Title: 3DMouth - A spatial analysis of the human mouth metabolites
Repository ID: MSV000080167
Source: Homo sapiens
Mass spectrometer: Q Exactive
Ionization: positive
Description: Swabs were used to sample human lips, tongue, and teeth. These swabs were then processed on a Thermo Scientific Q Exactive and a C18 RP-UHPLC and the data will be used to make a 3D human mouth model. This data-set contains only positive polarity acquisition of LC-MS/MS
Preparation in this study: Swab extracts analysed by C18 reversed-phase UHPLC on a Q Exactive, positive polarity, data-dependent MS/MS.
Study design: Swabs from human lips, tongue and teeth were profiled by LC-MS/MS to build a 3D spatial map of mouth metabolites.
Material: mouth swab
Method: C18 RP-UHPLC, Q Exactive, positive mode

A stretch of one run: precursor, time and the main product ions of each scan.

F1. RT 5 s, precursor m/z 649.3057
(155.0702 | 999)
(217.1103 | 241)
(173.0832 | 229)
(111.0453 | 88)
(605.2955 | 55)
(127.0763 | 55)
(478.8004 | 52)
(351.8996 | 51)
(156.0754 | 49)
(94.9446 | 48)
(148.1548 | 45)
(173.0699 | 45)
(306.0853 | 44)
(395.4408 | 43)

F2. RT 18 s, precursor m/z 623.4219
(289.2118 | 999)
(158.1175 | 233)
(290.2149 | 184)
(114.0915 | 58)
(159.1209 | 21)
(291.2168 | 14)

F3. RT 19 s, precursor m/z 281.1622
(245.1856 | 999)
(114.0915 | 488)
(246.1889 | 143)
(158.1174 | 130)
(115.0948 | 29)

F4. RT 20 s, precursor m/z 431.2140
(176.1280 | 999)
(202.1435 | 423)
(155.0701 | 260)
(158.1174 | 221)
(289.2117 | 144)
(431.2139 | 135)
(114.0915 | 125)
(177.1314 | 105)
(300.1201 | 76)
(173.0807 | 58)
(365.1047 | 55)
(203.1469 | 54)
(217.1068 | 40)
(111.0443 | 33)
(267.0448 | 33)
(290.2151 | 31)
(389.1795 | 25)
(245.1855 | 24)
(220.1534 | 21)
(159.1210 | 20)
(90.0554 | 18)
(132.1016 | 15)
(83.0496 | 14)
(129.0546 | 12)
(256.0940 | 12)
(100.0759 | 11)
(127.0755 | 10)

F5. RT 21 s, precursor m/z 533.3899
(114.0915 | 999)
(289.2117 | 758)
(158.1174 | 535)
(245.1856 | 382)
(290.2149 | 137)
(115.0948 | 68)
(246.1890 | 54)
(159.1209 | 53)
(176.1280 | 38)
(202.1431 | 11)

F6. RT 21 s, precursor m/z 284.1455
(245.1857 | 999)
(114.0915 | 712)
(246.1891 | 355)
(158.1174 | 172)
(247.1910 | 89)
(115.0949 | 84)
(152.0566 | 51)
(180.0995 | 35)
(159.1217 | 31)
(167.1228 | 19)
(284.1439 | 14)
(248.1943 | 14)
(124.0370 | 14)
(112.0759 | 13)

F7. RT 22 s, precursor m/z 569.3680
(289.2118 | 999)
(114.0916 | 882)
(158.1175 | 768)
(245.1856 | 252)
(290.2150 | 155)
(159.1209 | 60)
(115.0949 | 47)
(176.1280 | 40)
(246.1891 | 34)
(291.2179 | 13)
(202.1433 | 12)

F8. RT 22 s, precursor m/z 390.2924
(149.0232 | 999)
(176.1280 | 396)
(158.1174 | 132)
(167.0337 | 108)
(202.1436 | 107)
(261.1263 | 98)
(114.0916 | 76)
(289.2116 | 69)
(150.0267 | 50)
(167.1227 | 35)
(217.1000 | 26)
(267.1676 | 13)

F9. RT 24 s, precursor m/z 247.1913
(114.0915 | 999)
(115.0948 | 624)
(247.1915 | 288)
(159.1209 | 146)
(116.0968 | 102)
(158.1174 | 100)
(160.1226 | 43)
(116.0706 | 34)
(219.1700 | 17)
(229.1542 | 16)
(84.0812 | 15)
(116.1071 | 15)

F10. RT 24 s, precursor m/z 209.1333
(114.0916 | 999)
(173.0808 | 636)
(193.0969 | 452)
(175.0863 | 298)
(158.1175 | 256)
(192.0765 | 224)
(155.0701 | 202)
(111.0443 | 153)
(129.0547 | 141)
(101.0600 | 97)
(83.0497 | 94)
(149.0708 | 80)
(115.0949 | 69)
(174.0840 | 61)
(167.1178 | 47)
(103.0757 | 40)
(175.0511 | 33)
(89.0601 | 27)
(194.1003 | 27)
(160.0631 | 26)
(87.0445 | 25)
(147.0916 | 25)
(165.0895 | 24)
(84.0813 | 24)
(166.1100 | 23)
(156.0741 | 22)
(159.1212 | 22)
(209.1342 | 21)

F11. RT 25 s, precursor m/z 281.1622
(245.1857 | 999)
(114.0915 | 558)
(246.1890 | 140)
(158.1174 | 130)
(115.0949 | 39)
(219.0764 | 29)
(193.0967 | 17)
(89.0603 | 14)
(136.0617 | 12)
(237.0868 | 12)
(159.1212 | 11)

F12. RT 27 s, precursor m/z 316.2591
(316.2591 | 999)
(114.0915 | 611)
(158.1174 | 597)
(186.1487 | 98)
(116.1071 | 75)
(159.1209 | 54)
(142.1225 | 53)
(115.0949 | 46)
(288.2277 | 35)
(157.1333 | 32)
(145.1097 | 31)
(185.1645 | 27)
(141.1385 | 22)
(84.0812 | 20)
(201.1596 | 19)
(272.2327 | 17)
(149.0706 | 13)
(166.0972 | 12)
(229.1906 | 12)
(100.0760 | 9)
(159.1488 | 8)
(187.1522 | 6)

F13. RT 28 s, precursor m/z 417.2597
(158.1174 | 999)
(167.1226 | 562)
(173.0807 | 488)
(114.0915 | 481)
(417.2591 | 435)
(155.0704 | 98)
(159.1211 | 90)
(111.0456 | 61)
(174.0867 | 44)
(329.1440 | 36)
(129.0564 | 32)
(289.2171 | 30)
(115.0963 | 27)
(145.1113 | 27)
(245.1889 | 24)
(210.1255 | 11)
(100.0771 | 11)
(83.0503 | 11)
(101.0610 | 11)
(176.1302 | 10)

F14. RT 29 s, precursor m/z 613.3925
(289.2118 | 999)
(158.1175 | 815)
(114.0915 | 262)
(290.2152 | 154)
(231.0432 | 61)
(159.1208 | 55)
(355.0729 | 32)
(177.0326 | 28)
(235.0205 | 19)
(130.0494 | 14)
(115.0948 | 13)

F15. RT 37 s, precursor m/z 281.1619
(245.1856 | 999)
(114.0916 | 521)
(158.1175 | 149)
(246.1890 | 123)
(219.0798 | 102)
(168.1405 | 101)
(193.0969 | 56)
(89.0611 | 42)
(237.0870 | 42)
(115.0950 | 38)
(107.0705 | 30)
(175.0866 | 27)
(88.0762 | 27)
(136.0634 | 19)
(220.0839 | 19)

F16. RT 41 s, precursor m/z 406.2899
(289.2118 | 999)
(158.1174 | 783)
(114.0915 | 301)
(290.2149 | 179)
(159.1208 | 86)
(289.1812 | 52)
(389.1801 | 39)
(155.0722 | 37)
(289.1668 | 33)
(115.0961 | 22)
(217.1096 | 11)
(291.2203 | 11)
(100.0765 | 10)

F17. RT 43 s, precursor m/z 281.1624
(245.1856 | 999)
(114.0915 | 534)
(158.1196 | 145)
(246.1888 | 122)
(219.0798 | 80)
(193.1000 | 47)
(89.0611 | 43)
(237.0865 | 42)
(168.1404 | 37)
(115.0952 | 35)
(107.0718 | 34)
(203.0257 | 27)
(260.0020 | 27)
(136.0634 | 21)
(221.0368 | 20)
(175.0528 | 18)
(220.0835 | 18)

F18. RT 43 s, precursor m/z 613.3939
(289.2117 | 999)
(158.1174 | 679)
(114.0915 | 217)
(290.2148 | 138)
(159.1209 | 55)
(231.0427 | 17)
(291.2166 | 13)

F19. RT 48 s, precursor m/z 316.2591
(158.1175 | 999)
(316.2591 | 824)
(114.0915 | 649)
(255.0803 | 440)
(273.0909 | 250)
(186.1486 | 163)
(229.1009 | 135)
(159.1206 | 99)
(142.1227 | 56)
(207.0431 | 51)
(256.0835 | 47)
(145.1096 | 41)
(274.0943 | 36)
(115.0948 | 29)
(289.0416 | 26)
(116.1071 | 24)
(141.1382 | 18)
(185.1648 | 18)
(84.0810 | 15)
(288.2271 | 15)
(271.0295 | 15)
(229.1911 | 15)
(112.0757 | 14)
(272.2320 | 13)

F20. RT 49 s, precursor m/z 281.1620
(245.1856 | 999)
(114.0915 | 484)
(259.9979 | 147)
(246.1890 | 132)
(158.1174 | 126)
(219.0760 | 87)
(89.0611 | 39)
(193.0971 | 33)
(115.0963 | 32)
(197.0283 | 32)
(168.1384 | 29)
(237.0863 | 29)
(107.0718 | 25)
(203.0225 | 24)
(88.0770 | 21)
(221.0359 | 20)
(242.0146 | 14)
(175.0521 | 11)

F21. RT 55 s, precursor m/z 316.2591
(158.1174 | 999)
(316.2589 | 945)
(114.0915 | 806)
(255.0802 | 611)
(273.0906 | 349)
(123.0918 | 231)
(186.1486 | 210)
(229.1050 | 190)
(142.1227 | 127)
(159.1231 | 78)
(167.1207 | 74)
(256.0883 | 62)
(124.0951 | 60)
(207.0480 | 50)
(274.0995 | 49)
(115.0964 | 48)
(193.0999 | 45)
(216.1261 | 40)
(116.1085 | 33)
(255.0563 | 32)
(185.1668 | 30)
(194.1032 | 30)
(288.2328 | 29)
(245.1525 | 28)
(168.1224 | 27)
(254.0972 | 19)
(229.1936 | 16)
(299.0743 | 15)

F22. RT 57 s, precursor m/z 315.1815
(123.0918 | 999)
(158.1175 | 536)
(167.1177 | 467)
(114.0916 | 445)
(193.0971 | 327)
(175.0891 | 110)
(124.0953 | 104)
(122.0840 | 70)
(186.1490 | 68)
(149.0727 | 64)
(168.1216 | 59)
(149.1072 | 51)
(194.1035 | 43)
(216.1266 | 40)
(149.0614 | 40)
(106.0666 | 40)
(142.1243 | 37)
(108.0696 | 36)
(255.0852 | 33)
(140.1087 | 33)
(112.0774 | 32)
(116.1085 | 30)
(304.9920 | 29)
(176.0927 | 27)
(134.0847 | 22)
(273.0926 | 17)
(159.1225 | 14)
(185.1664 | 13)

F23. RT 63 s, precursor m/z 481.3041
(237.1231 | 999)
(158.1195 | 531)
(114.0916 | 297)
(238.1270 | 225)
(481.2994 | 218)
(245.1876 | 84)
(422.1245 | 42)
(158.1638 | 35)
(298.3478 | 34)
(210.9021 | 31)
(327.9120 | 31)

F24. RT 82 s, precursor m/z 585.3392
(158.1175 | 999)
(585.3388 | 484)
(341.1604 | 424)
(114.0916 | 393)
(219.0762 | 378)
(193.0973 | 191)
(342.1632 | 133)
(123.0933 | 125)
(159.1210 | 92)
(245.1898 | 75)
(149.0730 | 46)
(220.0825 | 20)
(341.1229 | 19)
(489.7358 | 17)
(115.0960 | 16)
(573.6365 | 12)
(409.3480 | 12)
(238.1880 | 12)
(497.5587 | 11)
(273.1039 | 11)

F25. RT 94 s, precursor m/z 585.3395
(158.1175 | 999)
(341.1604 | 488)
(585.3389 | 398)
(114.0915 | 385)
(219.0761 | 361)
(193.0970 | 187)
(123.0918 | 118)
(342.1631 | 102)
(159.1209 | 100)
(245.1862 | 65)
(149.0710 | 51)
(220.0799 | 48)
(115.0948 | 31)
(194.0996 | 20)

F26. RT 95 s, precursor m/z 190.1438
(167.9770 | 999)
(139.9821 | 544)
(116.9664 | 459)
(149.0709 | 116)
(154.9693 | 93)
(168.9777 | 93)
(105.9635 | 78)
(166.9834 | 73)
(173.0809 | 70)
(163.0278 | 55)
(133.0665 | 44)
(190.1466 | 42)
(115.9715 | 41)
(144.9628 | 39)
(175.0529 | 37)
(138.9875 | 34)
(129.0565 | 32)
(80.9465 | 28)
(111.0452 | 28)
(155.0723 | 27)
(98.9570 | 27)
(144.1035 | 26)
(140.9836 | 23)
(101.0607 | 18)
(117.9672 | 16)
(121.0771 | 15)
(149.9538 | 15)
(114.0924 | 15)

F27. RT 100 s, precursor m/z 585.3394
(158.1175 | 999)
(341.1603 | 480)
(585.3384 | 404)
(114.0916 | 388)
(219.0762 | 354)
(193.0970 | 170)
(123.0918 | 141)
(342.1635 | 119)
(159.1210 | 106)
(245.1852 | 88)
(149.0710 | 52)
(220.0800 | 41)
(115.0949 | 28)
(194.1007 | 25)
(246.1891 | 19)

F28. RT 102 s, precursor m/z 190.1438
(167.9770 | 999)
(139.9821 | 543)
(116.9664 | 496)
(149.0729 | 110)
(154.9691 | 102)
(168.9799 | 85)
(105.9633 | 84)
(166.9809 | 75)
(163.0276 | 54)
(173.0821 | 48)
(140.9844 | 45)
(123.0934 | 44)
(144.9630 | 42)
(138.9876 | 41)
(133.0666 | 39)
(80.9465 | 36)
(115.9718 | 35)
(117.9675 | 32)
(101.0611 | 31)
(190.1466 | 30)
(175.0524 | 28)
(98.9569 | 28)
(121.0775 | 27)
(149.1088 | 23)
(111.0453 | 14)
(131.9546 | 13)
(126.9520 | 13)
(155.0716 | 12)

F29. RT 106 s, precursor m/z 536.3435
(158.1175 | 999)
(219.0761 | 750)
(536.3441 | 485)
(114.0916 | 320)
(292.1653 | 244)
(302.1531 | 117)
(220.0830 | 109)
(245.1902 | 100)
(159.1211 | 83)
(293.1725 | 60)
(463.2602 | 25)
(299.0661 | 23)
(245.1663 | 22)
(303.1564 | 22)
(257.1047 | 12)
(252.8590 | 12)
(141.8528 | 12)

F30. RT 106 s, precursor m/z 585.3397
(158.1174 | 999)
(341.1602 | 480)
(114.0915 | 403)
(219.0762 | 367)
(585.3378 | 355)
(305.1467 | 206)
(193.0969 | 159)
(123.0917 | 131)
(342.1635 | 123)
(159.1211 | 94)
(245.1857 | 69)
(149.0708 | 50)
(220.0792 | 41)
(115.0950 | 23)

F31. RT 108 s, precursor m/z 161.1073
(161.1072 | 999)
(139.9821 | 228)
(116.9663 | 119)
(146.0837 | 29)
(138.9858 | 28)
(137.9868 | 24)
(80.9456 | 18)
(115.9702 | 16)
(114.9711 | 15)
(125.0598 | 10)
(133.0759 | 8)
(98.9558 | 8)
(106.0654 | 6)

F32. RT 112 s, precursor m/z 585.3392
(158.1175 | 999)
(341.1604 | 423)
(114.0916 | 396)
(219.0762 | 315)
(585.3387 | 289)
(193.0971 | 220)
(123.0917 | 103)
(342.1636 | 95)
(159.1209 | 90)
(305.1462 | 83)
(149.0709 | 81)
(245.1853 | 52)
(220.0799 | 39)
(115.0948 | 26)
(194.1006 | 22)
(175.0867 | 14)
(297.1347 | 13)
(84.0811 | 12)
(325.1400 | 12)
(175.0501 | 12)
(246.1892 | 11)
(124.0953 | 11)
(331.1363 | 10)

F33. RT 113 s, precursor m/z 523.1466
(289.0362 | 999)
(178.9999 | 295)
(288.0284 | 226)
(290.0392 | 158)
(271.0258 | 129)
(291.0429 | 63)
(306.0391 | 58)
(307.0448 | 43)
(273.0639 | 34)
(116.9650 | 26)
(160.9918 | 23)
(180.0028 | 22)
(134.9738 | 20)
(272.0288 | 20)
(173.9973 | 17)
(291.0790 | 16)
(218.9947 | 15)
(175.0051 | 13)
(176.9871 | 13)
(276.0332 | 11)
(181.0030 | 10)

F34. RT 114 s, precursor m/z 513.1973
(279.0811 | 999)
(151.0340 | 195)
(257.0497 | 145)
(280.0845 | 130)
(257.0988 | 113)
(173.0184 | 60)
(385.0969 | 34)
(173.0807 | 34)
(259.0755 | 33)
(258.0515 | 27)
(253.0546 | 25)
(187.0079 | 23)
(213.0232 | 22)
(129.0523 | 16)
(258.1024 | 14)
(281.0858 | 13)
(259.0475 | 11)
(261.0708 | 11)
(297.0447 | 11)

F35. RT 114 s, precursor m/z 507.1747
(273.0641 | 999)
(291.0746 | 471)
(163.0276 | 226)
(274.0672 | 132)
(181.0381 | 75)
(292.0780 | 65)
(507.1743 | 33)
(255.0535 | 19)
(119.0016 | 19)
(145.0168 | 18)
(275.0678 | 16)
(137.0120 | 13)
(164.0309 | 13)

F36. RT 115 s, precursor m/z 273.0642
(163.0276 | 999)
(273.0641 | 874)
(181.0381 | 356)
(119.0017 | 199)
(114.0916 | 132)
(137.0120 | 131)
(158.1174 | 112)
(87.0445 | 67)
(145.0169 | 57)
(100.9912 | 54)
(164.0309 | 53)
(142.1226 | 48)
(255.0533 | 47)
(155.0700 | 40)
(170.1538 | 38)
(126.0913 | 36)
(203.0228 | 22)
(182.0413 | 20)
(214.0580 | 19)
(187.0276 | 17)
(257.0648 | 15)
(159.0330 | 15)
(161.0123 | 14)
(217.1074 | 13)
(115.0946 | 13)
(188.0794 | 13)
(231.0845 | 11)
(149.0704 | 10)

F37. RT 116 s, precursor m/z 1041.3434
(701.1668 | 999)
(573.1201 | 865)
(551.1387 | 734)
(463.0857 | 733)
(335.0385 | 423)
(423.0921 | 307)
(702.1697 | 291)
(313.0569 | 264)
(807.2303 | 219)
(574.1231 | 193)
(295.0458 | 174)
(279.0862 | 168)
(552.1425 | 166)
(445.0735 | 157)
(467.0573 | 129)
(464.0880 | 123)
(485.0680 | 109)
(529.1569 | 83)
(808.2374 | 75)
(703.1868 | 45)
(151.0365 | 44)
(336.0460 | 37)
(573.0379 | 30)
(375.0341 | 24)
(280.0875 | 22)
(296.0522 | 21)
(424.1011 | 21)
(468.0675 | 20)

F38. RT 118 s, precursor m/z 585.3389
(158.1174 | 999)
(341.1602 | 442)
(114.0915 | 403)
(219.0761 | 307)
(585.3381 | 298)
(193.0968 | 203)
(342.1632 | 106)
(123.0917 | 97)
(159.1209 | 93)
(149.0708 | 74)
(245.1853 | 62)
(331.1358 | 42)
(220.0788 | 38)
(279.0812 | 34)
(102.0917 | 30)
(194.1003 | 26)
(115.0949 | 25)
(175.0862 | 14)
(149.1074 | 13)
(175.0503 | 12)
(297.1325 | 12)
(84.0812 | 12)
(202.1069 | 11)
(246.1893 | 10)

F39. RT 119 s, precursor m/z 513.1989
(279.0809 | 999)
(257.0503 | 435)
(151.0361 | 159)
(259.0792 | 142)
(385.1050 | 137)
(280.0900 | 126)
(258.0557 | 115)
(253.0594 | 102)
(257.1037 | 97)
(173.0821 | 94)
(114.0927 | 57)
(187.0105 | 54)
(219.1734 | 52)
(213.0266 | 46)
(259.0523 | 31)
(173.0197 | 31)
(123.9933 | 24)
(95.9958 | 24)

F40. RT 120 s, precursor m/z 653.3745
(158.1174 | 999)
(653.3748 | 417)
(114.0916 | 389)
(175.0865 | 323)
(155.0701 | 103)
(159.1210 | 85)
(193.0968 | 51)
(173.0809 | 50)
(409.1960 | 50)
(222.1601 | 31)
(176.0895 | 31)
(303.1340 | 24)
(111.0441 | 22)
(219.1125 | 18)
(115.0947 | 17)
(217.1064 | 17)

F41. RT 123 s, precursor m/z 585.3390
(158.1174 | 999)
(341.1603 | 438)
(114.0915 | 375)
(585.3386 | 339)
(219.0761 | 269)
(193.0970 | 191)
(342.1634 | 98)
(123.0917 | 91)
(159.1208 | 87)
(149.0707 | 76)
(245.1857 | 65)
(321.1392 | 51)
(220.0791 | 35)
(194.1006 | 23)
(115.0949 | 21)
(428.2274 | 11)
(297.1345 | 10)

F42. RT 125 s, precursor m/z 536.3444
(158.1174 | 999)
(219.0762 | 937)
(536.3436 | 397)
(292.1651 | 371)
(114.0915 | 361)
(220.0795 | 108)
(159.1210 | 95)
(293.1681 | 82)
(245.1856 | 74)
(463.2563 | 28)
(115.0949 | 25)
(175.0497 | 25)
(246.1886 | 13)
(464.2596 | 11)

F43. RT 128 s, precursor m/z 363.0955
(273.0640 | 999)
(163.0276 | 492)
(291.0746 | 481)
(317.0901 | 194)
(181.0382 | 175)
(274.0674 | 137)
(292.0782 | 61)
(119.0017 | 56)
(255.0535 | 43)
(318.0942 | 42)
(145.0191 | 34)
(137.0120 | 33)
(335.1023 | 24)
(164.0334 | 23)
(275.0716 | 15)
(114.0929 | 15)
(100.9926 | 14)

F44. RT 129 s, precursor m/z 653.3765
(158.1174 | 999)
(114.0915 | 397)
(653.3746 | 331)
(175.0864 | 319)
(159.1209 | 82)
(155.0701 | 76)
(409.1959 | 59)
(193.0968 | 54)
(173.0807 | 51)
(176.0898 | 30)
(303.1342 | 28)
(115.0948 | 23)
(219.1126 | 21)
(217.1062 | 19)
(410.1987 | 19)
(111.0442 | 18)
(147.0915 | 14)
(160.0628 | 11)
(129.0548 | 11)
(84.0811 | 10)

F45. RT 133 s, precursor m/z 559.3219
(158.1175 | 999)
(114.0915 | 404)
(559.3218 | 324)
(155.0701 | 318)
(315.1434 | 190)
(99.0444 | 115)
(159.1209 | 82)
(316.1465 | 38)
(207.1125 | 37)
(149.0710 | 33)
(115.0948 | 25)
(156.0734 | 21)
(132.1017 | 21)
(305.1458 | 17)
(111.0442 | 16)
(271.1173 | 16)
(167.0817 | 16)

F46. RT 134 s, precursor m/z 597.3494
(158.1175 | 999)
(114.0916 | 378)
(597.3490 | 366)
(219.0763 | 237)
(353.1703 | 232)
(237.0867 | 210)
(159.1211 | 97)
(245.1860 | 87)
(277.1227 | 79)
(193.0637 | 58)
(354.1741 | 56)
(220.0827 | 33)
(175.0525 | 28)
(193.1002 | 26)
(238.0937 | 25)
(115.0963 | 23)
(237.0654 | 11)
(102.0928 | 11)
(191.0839 | 11)

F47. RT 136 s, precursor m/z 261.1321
(155.0701 | 999)
(245.1016 | 549)
(185.0807 | 403)
(261.1330 | 376)
(173.0807 | 290)
(111.0442 | 288)
(114.0916 | 230)
(129.0546 | 209)
(83.0497 | 115)
(156.0738 | 103)
(158.1176 | 103)
(149.0707 | 91)
(217.1061 | 80)
(127.0753 | 76)
(101.0600 | 65)
(147.0650 | 63)
(149.0231 | 57)
(246.1049 | 46)
(227.0905 | 45)
(89.0602 | 43)
(113.0599 | 43)
(174.0842 | 40)
(123.0916 | 31)
(186.0844 | 27)
(193.0966 | 25)
(125.0596 | 25)
(137.0598 | 24)
(99.0443 | 22)

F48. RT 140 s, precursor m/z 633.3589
(158.1174 | 999)
(114.0915 | 405)
(633.3584 | 363)
(155.0701 | 298)
(389.1800 | 138)
(173.0808 | 106)
(159.1208 | 92)
(217.1069 | 40)
(111.0443 | 39)
(390.1839 | 27)
(156.0733 | 26)
(115.0948 | 23)
(345.1548 | 21)
(129.0546 | 15)
(261.1337 | 15)
(84.0813 | 13)
(83.0497 | 13)
(174.0842 | 11)
(127.0753 | 10)

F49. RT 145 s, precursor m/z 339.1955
(217.1068 | 999)
(173.0807 | 573)
(155.0701 | 465)
(158.1174 | 272)
(111.0443 | 223)
(114.0915 | 197)
(129.0546 | 119)
(261.1329 | 100)
(218.1101 | 81)
(83.0496 | 73)
(199.0963 | 68)
(101.0600 | 49)
(123.0916 | 43)
(89.0601 | 42)
(174.0840 | 38)
(149.0708 | 35)
(156.0735 | 33)
(289.2115 | 32)
(159.1209 | 27)
(286.1641 | 25)
(222.1408 | 24)
(323.1701 | 21)
(339.1948 | 17)
(127.0754 | 16)
(232.1260 | 15)
(115.0950 | 14)
(262.1364 | 12)
(85.0653 | 12)

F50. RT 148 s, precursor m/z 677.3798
(158.1174 | 999)
(114.0915 | 390)
(677.3843 | 366)
(155.0701 | 317)
(433.2063 | 101)
(159.1209 | 93)
(173.0807 | 81)
(217.1068 | 49)
(111.0443 | 35)
(115.0947 | 30)
(156.0733 | 27)
(389.1803 | 25)
(434.2105 | 22)
(83.0496 | 18)
(129.0548 | 15)
(127.0756 | 14)
(84.0811 | 14)
(345.1540 | 10)

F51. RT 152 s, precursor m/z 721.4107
(158.1174 | 999)
(114.0915 | 384)
(721.4103 | 322)
(155.0701 | 269)
(159.1208 | 86)
(173.0806 | 81)
(217.1068 | 56)
(477.2321 | 47)
(111.0442 | 38)
(389.1797 | 26)
(115.0949 | 23)
(156.0735 | 23)
(261.1326 | 21)
(83.0496 | 14)
(433.2064 | 14)
(84.0812 | 12)
(129.0547 | 11)
(478.2355 | 11)
